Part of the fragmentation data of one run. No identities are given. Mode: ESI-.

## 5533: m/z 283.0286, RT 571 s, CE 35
| m/z | rel. int. |
|---|---|
| 59.0135 | 100 |
| 78.9587 | 8 |
| 126.8848 | 2 |
| 157.0350 | 6 |
| 159.0146 | 3 |
| 201.0248 | 25 |

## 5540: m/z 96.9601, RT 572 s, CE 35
| m/z | rel. int. |
|---|---|
| 76.9697 | 1 |
| 78.9586 | 100 |
| 79.9569 | 9 |
| 96.9596 | 16 |

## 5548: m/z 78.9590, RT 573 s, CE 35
| m/z | rel. int. |
|---|---|
| 41.4949 | 7 |
| 46.2521 | 9 |
| 47.9221 | 8 |
| 48.7311 | 7 |
| 50.1497 | 8 |
| 60.0169 | 14 |
| 60.0969 | 7 |
| 61.0177 | 9 |
| 64.9453 | 8 |
| 78.9586 | 100 |

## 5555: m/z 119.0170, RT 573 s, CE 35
| m/z | rel. int. |
|---|---|
| 59.0134 | 100 |

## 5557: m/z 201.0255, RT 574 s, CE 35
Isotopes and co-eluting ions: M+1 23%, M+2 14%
| m/z | rel. int. |
|---|---|
| 59.0134 | 100 |

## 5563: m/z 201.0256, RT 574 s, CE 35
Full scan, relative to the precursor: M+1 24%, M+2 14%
| m/z | rel. int. |
|---|---|
| 59.0134 | 100 |
| 60.0168 | 13 |
| 99.9251 | 1 |

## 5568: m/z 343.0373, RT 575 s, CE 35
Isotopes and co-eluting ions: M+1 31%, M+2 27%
| m/z | rel. int. |
|---|---|
| 59.0134 | 100 |
| 64.9521 | 4 |
| 78.9586 | 10 |
| 107.9411 | 5 |
| 112.9568 | 4 |
| 136.9492 | 5 |
| 141.9591 | 10 |
| 141.9942 | 4 |
| 142.9669 | 8 |
| 156.9464 | 4 |
| 156.9825 | 11 |
| 157.0350 | 9 |
| 168.9827 | 4 |
| 173.9659 | 5 |
| 178.9594 | 26 |
| 183.9941 | 4 |
| 184.9409 | 14 |
| 200.9722 | 13 |
| 201.0247 | 91 |
| 203.9592 | 8 |
| 212.0245 | 19 |
| 226.9754 | 8 |
| 227.9830 | 6 |
| 245.9925 | 6 |
| 256.0146 | 14 |
| 260.9625 | 5 |
| 283.2629 | 5 |
| 300.0042 | 13 |

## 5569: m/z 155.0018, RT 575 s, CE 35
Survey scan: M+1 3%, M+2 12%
| m/z | rel. int. |
|---|---|
| 59.0134 | 100 |
| 76.9696 | 1 |

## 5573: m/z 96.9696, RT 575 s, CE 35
| m/z | rel. int. |
|---|---|
| 78.9586 | 100 |
| 79.9569 | 6 |
| 96.9691 | 5 |

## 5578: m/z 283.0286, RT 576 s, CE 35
| m/z | rel. int. |
|---|---|
| 59.0134 | 100 |
| 78.9587 | 4 |
| 97.9383 | 1 |
| 157.0350 | 5 |
| 192.1218 | 1 |
| 201.0248 | 34 |
| 203.9893 | 1 |

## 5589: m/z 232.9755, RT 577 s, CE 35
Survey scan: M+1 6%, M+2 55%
| m/z | rel. int. |
|---|---|
| 59.0134 | 100 |
| 76.9697 | 1 |
| 154.9468 | 5 |
| 172.9570 | 3 |

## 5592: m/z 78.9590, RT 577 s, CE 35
| m/z | rel. int. |
|---|---|
| 40.5821 | 10 |
| 41.1291 | 11 |
| 50.7280 | 10 |
| 50.7867 | 9 |
| 59.0135 | 11 |
| 59.5880 | 9 |
| 60.0169 | 17 |
| 60.4172 | 9 |
| 65.6188 | 9 |
| 66.2169 | 8 |
| 78.9585 | 100 |

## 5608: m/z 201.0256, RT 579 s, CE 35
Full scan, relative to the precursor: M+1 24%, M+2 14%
| m/z | rel. int. |
|---|---|
| 59.0134 | 100 |

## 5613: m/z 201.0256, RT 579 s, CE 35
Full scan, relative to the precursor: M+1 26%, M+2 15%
| m/z | rel. int. |
|---|---|
| 59.0134 | 100 |
| 60.0168 | 13 |
| 99.9253 | 1 |

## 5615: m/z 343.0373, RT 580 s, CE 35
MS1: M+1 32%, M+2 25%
| m/z | rel. int. |
|---|---|
| 59.0134 | 100 |
| 78.9586 | 5 |
| 96.9616 | 2 |
| 107.9412 | 2 |
| 112.9564 | 2 |
| 136.9492 | 2 |
| 141.9591 | 4 |
| 142.9668 | 3 |
| 156.9824 | 4 |
| 157.0350 | 10 |
| 159.0144 | 3 |
| 168.9697 | 1 |
| 178.9594 | 11 |
| 182.9855 | 2 |
| 183.9936 | 2 |
| 184.9410 | 4 |
| 200.9721 | 5 |
| 201.0247 | 91 |
| 202.0267 | 2 |
| 203.9589 | 2 |
| 212.0244 | 8 |
| 226.9756 | 2 |
| 227.9828 | 2 |
| 245.9939 | 2 |
| 256.0142 | 4 |
| 283.2631 | 2 |
| 300.0045 | 2 |
| 309.1922 | 1 |

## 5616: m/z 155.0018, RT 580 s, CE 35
| m/z | rel. int. |
|---|---|
| 59.0135 | 100 |
| 76.9696 | 1 |

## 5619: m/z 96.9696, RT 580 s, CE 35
| m/z | rel. int. |
|---|---|
| 76.9697 | 1 |
| 78.9586 | 100 |
| 79.9569 | 4 |
| 96.9691 | 6 |

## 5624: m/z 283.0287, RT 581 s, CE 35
| m/z | rel. int. |
|---|---|
| 59.0134 | 100 |
| 78.9587 | 4 |
| 101.0650 | 1 |
| 157.0349 | 4 |
| 159.0144 | 2 |
| 201.0247 | 29 |
| 221.8091 | 1 |

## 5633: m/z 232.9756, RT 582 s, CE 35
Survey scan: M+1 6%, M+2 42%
| m/z | rel. int. |
|---|---|
| 59.0134 | 100 |
| 154.9467 | 3 |

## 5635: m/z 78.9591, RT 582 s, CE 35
| m/z | rel. int. |
|---|---|
| 43.4912 | 10 |
| 46.7158 | 10 |
| 48.8965 | 9 |
| 50.7282 | 20 |
| 52.0187 | 10 |
| 56.8204 | 9 |
| 59.5778 | 9 |
| 59.7717 | 11 |
| 60.0168 | 19 |
| 62.7545 | 10 |
| 62.9484 | 9 |
| 64.8073 | 9 |
| 64.8581 | 13 |
| 74.5897 | 9 |
| 78.9586 | 100 |

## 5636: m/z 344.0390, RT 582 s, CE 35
| m/z | rel. int. |
|---|---|
| 59.0134 | 100 |
| 60.0168 | 7 |
| 96.9615 | 12 |
| 107.9412 | 18 |
| 112.9564 | 14 |
| 112.9928 | 9 |
| 140.9512 | 6 |
| 141.9592 | 23 |
| 142.9669 | 29 |
| 156.9462 | 7 |
| 156.9825 | 34 |
| 168.9697 | 8 |
| 168.9826 | 10 |
| 182.9853 | 9 |
| 183.9933 | 18 |
| 184.9410 | 38 |
| 190.9879 | 8 |
| 200.9721 | 47 |
| 201.0248 | 58 |
| 202.0263 | 42 |
| 203.9593 | 22 |
| 212.0244 | 66 |
| 212.9724 | 6 |
| 226.9751 | 26 |
| 227.9830 | 24 |
| 245.9935 | 21 |
| 256.0142 | 37 |
| 300.0044 | 29 |

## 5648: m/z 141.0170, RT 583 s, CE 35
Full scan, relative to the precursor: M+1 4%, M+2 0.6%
| m/z | rel. int. |
|---|---|
| 59.0134 | 100 |

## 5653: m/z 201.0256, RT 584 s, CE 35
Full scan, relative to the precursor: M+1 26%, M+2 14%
| m/z | rel. int. |
|---|---|
| 59.0134 | 100 |

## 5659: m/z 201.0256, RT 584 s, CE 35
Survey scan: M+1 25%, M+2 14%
| m/z | rel. int. |
|---|---|
| 59.0134 | 100 |
| 60.0168 | 12 |

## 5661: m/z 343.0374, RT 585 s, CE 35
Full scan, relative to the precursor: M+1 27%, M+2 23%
| m/z | rel. int. |
|---|---|
| 59.0134 | 100 |
| 78.9586 | 4 |
| 107.9413 | 1 |
| 136.9492 | 1 |
| 141.9594 | 2 |
| 142.9672 | 3 |
| 156.9825 | 3 |
| 157.0351 | 12 |
| 159.0143 | 4 |
| 168.9698 | 1 |
| 178.9512 | 2 |
| 178.9595 | 13 |
| 183.9934 | 2 |
| 184.9410 | 3 |
| 200.9721 | 3 |
| 201.0247 | 89 |
| 202.0267 | 2 |
| 203.9596 | 1 |
| 212.0246 | 6 |
| 226.9754 | 2 |
| 227.9827 | 2 |
| 245.9928 | 2 |
| 256.0145 | 3 |
| 260.9619 | 2 |
| 267.9376 | 1 |
| 283.2632 | 2 |
| 300.0039 | 3 |
| 332.1336 | 1 |

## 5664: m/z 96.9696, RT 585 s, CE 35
| m/z | rel. int. |
|---|---|
| 78.9586 | 100 |
| 79.9569 | 4 |
| 96.9691 | 5 |

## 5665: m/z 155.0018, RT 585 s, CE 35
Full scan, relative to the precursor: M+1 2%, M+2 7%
| m/z | rel. int. |
|---|---|
| 59.0134 | 100 |
| 76.9696 | 1 |

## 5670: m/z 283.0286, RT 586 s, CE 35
| m/z | rel. int. |
|---|---|
| 56.9718 | 1 |
| 59.0134 | 100 |
| 78.9586 | 5 |
| 129.9216 | 1 |
| 157.0351 | 5 |
| 159.0148 | 2 |
| 201.0247 | 32 |
| 205.8148 | 1 |

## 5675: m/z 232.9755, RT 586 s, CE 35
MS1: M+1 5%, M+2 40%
| m/z | rel. int. |
|---|---|
| 59.0134 | 100 |
| 154.9468 | 3 |

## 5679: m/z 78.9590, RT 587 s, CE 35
| m/z | rel. int. |
|---|---|
| 42.2635 | 11 |
| 44.0234 | 11 |
| 46.1287 | 10 |
| 46.7785 | 12 |
| 47.6682 | 13 |
| 49.8337 | 12 |
| 50.7284 | 10 |
| 60.0168 | 17 |
| 60.3708 | 11 |
| 78.9586 | 100 |

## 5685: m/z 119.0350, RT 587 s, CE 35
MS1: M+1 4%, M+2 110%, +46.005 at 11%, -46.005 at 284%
| m/z | rel. int. |
|---|---|
| 59.0134 | 100 |

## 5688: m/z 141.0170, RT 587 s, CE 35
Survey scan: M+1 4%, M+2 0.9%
| m/z | rel. int. |
|---|---|
| 59.0134 | 100 |

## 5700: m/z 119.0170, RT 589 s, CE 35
| m/z | rel. int. |
|---|---|
| 59.0134 | 100 |

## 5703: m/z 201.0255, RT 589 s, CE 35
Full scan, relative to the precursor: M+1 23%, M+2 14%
| m/z | rel. int. |
|---|---|
| 59.0134 | 100 |

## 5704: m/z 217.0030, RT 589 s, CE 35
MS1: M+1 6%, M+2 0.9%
| m/z | rel. int. |
|---|---|
| 59.0134 | 100 |
| 174.9917 | 5 |
| 217.0021 | 1 |

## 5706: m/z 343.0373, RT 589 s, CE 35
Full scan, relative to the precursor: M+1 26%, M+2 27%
| m/z | rel. int. |
|---|---|
| 59.0134 | 100 |
| 78.9586 | 7 |
| 85.9023 | 2 |
| 112.9559 | 2 |
| 136.9490 | 3 |
| 141.9593 | 4 |
| 142.9668 | 3 |
| 156.9825 | 2 |
| 157.0350 | 10 |
| 159.0145 | 2 |
| 170.1647 | 2 |
| 178.9594 | 20 |
| 184.9408 | 4 |
| 186.2142 | 2 |
| 190.9980 | 2 |
| 200.9727 | 4 |
| 201.0248 | 91 |
| 202.0269 | 2 |
| 212.0245 | 6 |
| 226.9744 | 2 |
| 256.0142 | 2 |
| 283.2635 | 4 |

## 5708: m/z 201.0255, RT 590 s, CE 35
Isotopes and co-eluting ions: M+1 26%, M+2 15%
| m/z | rel. int. |
|---|---|
| 59.0134 | 100 |
| 60.0168 | 13 |
| 99.9253 | 2 |

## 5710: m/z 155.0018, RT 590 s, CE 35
| m/z | rel. int. |
|---|---|
| 59.0134 | 100 |
| 76.9696 | 1 |

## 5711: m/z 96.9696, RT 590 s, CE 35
| m/z | rel. int. |
|---|---|
| 41.9982 | 1 |
| 78.9586 | 100 |
| 79.9569 | 3 |
| 96.9691 | 7 |

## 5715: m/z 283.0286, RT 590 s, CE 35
| m/z | rel. int. |
|---|---|
| 58.0151 | 1 |
| 59.0134 | 100 |
| 68.9758 | 1 |
| 78.9586 | 3 |
| 117.1491 | 1 |
| 157.0351 | 6 |
| 159.0143 | 3 |
| 201.0247 | 33 |

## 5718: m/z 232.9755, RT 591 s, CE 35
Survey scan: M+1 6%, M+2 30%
| m/z | rel. int. |
|---|---|
| 59.0134 | 100 |
| 154.9468 | 3 |

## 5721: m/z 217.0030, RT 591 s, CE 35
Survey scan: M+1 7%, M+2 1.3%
| m/z | rel. int. |
|---|---|
| 59.0134 | 100 |
| 60.0168 | 51 |
| 63.9678 | 3 |
| 93.9026 | 4 |
| 114.0365 | 4 |
| 175.9962 | 4 |
| 203.9439 | 4 |

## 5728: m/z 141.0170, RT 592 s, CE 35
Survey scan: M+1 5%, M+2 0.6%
| m/z | rel. int. |
|---|---|
| 59.0134 | 100 |

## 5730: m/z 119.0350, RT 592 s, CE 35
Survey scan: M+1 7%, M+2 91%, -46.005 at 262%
| m/z | rel. int. |
|---|---|
| 59.0134 | 100 |

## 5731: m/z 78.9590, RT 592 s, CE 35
| m/z | rel. int. |
|---|---|
| 41.6145 | 15 |
| 41.6496 | 16 |
| 43.9520 | 13 |
| 46.7963 | 13 |
| 47.7128 | 14 |
| 48.4102 | 18 |
| 51.9045 | 14 |
| 56.6175 | 14 |
| 62.6782 | 15 |
| 63.9975 | 13 |
| 65.1224 | 13 |
| 78.9586 | 100 |

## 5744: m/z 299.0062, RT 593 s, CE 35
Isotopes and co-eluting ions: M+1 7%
| m/z | rel. int. |
|---|---|
| 50.9446 | 3 |
| 59.0134 | 100 |
| 89.0210 | 5 |
| 129.0007 | 23 |
| 132.9812 | 4 |
| 136.0033 | 3 |
| 147.0449 | 4 |
| 156.9989 | 5 |
| 174.9919 | 26 |
| 217.0021 | 38 |

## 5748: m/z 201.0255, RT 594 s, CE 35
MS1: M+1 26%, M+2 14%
| m/z | rel. int. |
|---|---|
| 59.0134 | 100 |

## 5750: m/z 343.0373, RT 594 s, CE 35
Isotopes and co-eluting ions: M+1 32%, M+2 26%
| m/z | rel. int. |
|---|---|
| 59.0134 | 100 |
| 78.9586 | 4 |
| 132.0235 | 2 |
| 136.9490 | 2 |
| 141.9588 | 2 |
| 157.0349 | 8 |
| 158.9964 | 2 |
| 159.0143 | 4 |
| 178.9594 | 11 |
| 184.1118 | 2 |
| 184.9409 | 3 |
| 201.0246 | 91 |
| 212.0242 | 5 |
| 256.0162 | 2 |
| 283.2630 | 3 |
| 331.9659 | 2 |

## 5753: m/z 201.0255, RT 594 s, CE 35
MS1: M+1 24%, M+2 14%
| m/z | rel. int. |
|---|---|
| 59.0134 | 100 |
| 60.0168 | 12 |
| 99.9253 | 2 |

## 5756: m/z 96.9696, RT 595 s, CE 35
| m/z | rel. int. |
|---|---|
| 78.9586 | 100 |
| 79.9569 | 2 |
| 96.9691 | 6 |

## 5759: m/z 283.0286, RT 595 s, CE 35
| m/z | rel. int. |
|---|---|
| 50.9575 | 2 |
| 59.0134 | 100 |
| 62.9886 | 1 |
| 78.0973 | 2 |
| 78.9587 | 3 |
| 85.9349 | 2 |
| 102.9009 | 2 |
| 157.0352 | 4 |
| 159.0140 | 2 |
| 189.7838 | 2 |
| 201.0247 | 27 |
| 209.0906 | 2 |

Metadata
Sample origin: Homo sapiens
Mass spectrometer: Thermo Orbitrap Fusion Lumos Tribrid
Preparation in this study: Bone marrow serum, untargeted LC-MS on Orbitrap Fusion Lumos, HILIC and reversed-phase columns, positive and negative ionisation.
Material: bone marrow serum
Method: HILIC negative
Clinical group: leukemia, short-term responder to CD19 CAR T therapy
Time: day 28 after CAR T infusion
Treatment: CD19 CAR T cell therapy
Dataset: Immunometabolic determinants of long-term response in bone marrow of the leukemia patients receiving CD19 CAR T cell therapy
